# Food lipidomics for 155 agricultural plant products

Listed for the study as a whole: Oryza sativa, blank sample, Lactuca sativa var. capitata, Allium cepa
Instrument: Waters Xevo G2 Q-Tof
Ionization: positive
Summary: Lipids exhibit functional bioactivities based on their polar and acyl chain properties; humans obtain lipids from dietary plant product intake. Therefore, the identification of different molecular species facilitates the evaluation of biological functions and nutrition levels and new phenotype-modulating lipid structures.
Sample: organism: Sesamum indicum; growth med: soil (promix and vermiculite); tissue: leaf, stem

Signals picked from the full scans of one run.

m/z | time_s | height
1505.0747 | 238 | 1.0e4
717.5140 | 238 | 5.3e3
1517.0691 | 238 | 1.6e3
782.5662 | 241 | 7.4e5
1470.0556 | 241 | 2.1e4
1496.0676 | 241 | 1.7e4
577.5174 | 241 | 1.4e4
1455.0239 | 241 | 9.4e3
744.5524 | 241 | 7.1e3
1443.0408 | 241 | 7.1e3
1566.1299 | 241 | 4.2e3
1560.0921 | 241 | 2.6e3
704.5203 | 243 | 2.4e4
1469.0531 | 243 | 1.1e4
766.5569 | 243 | 9.4e3
749.5330 | 243 | 6.4e3
687.4948 | 243 | 6.1e3
1524.0778 | 243 | 4.9e3
840.6196 | 243 | 3.4e3
947.6458 | 243 | 2.6e3
934.6431 | 245 | 4.6e4
732.5515 | 245 | 3.2e4
678.5034 | 245 | 3.7e3
874.6180 | 245 | 3.1e3
826.6102 | 245 | 1.6e3
808.5829 | 247 | 3.6e4
730.5338 | 247 | 7.7e3
322.2682 | 247 | 3.7e3
445.3644 | 247 | 3.2e3
601.5168 | 247 | 2.2e3
713.5027 | 247 | 1.7e3
770.5750 | 249 | 1.8e5
1514.1250 | 249 | 5.1e3
573.4871 | 249 | 4.5e3
335.2564 | 249 | 4.3e3
313.2735 | 249 | 4.0e3
1472.0785 | 249 | 3.6e3
890.5967 | 249 | 3.3e3
1519.1100 | 249 | 3.1e3
1523.1185 | 249 | 3.0e3
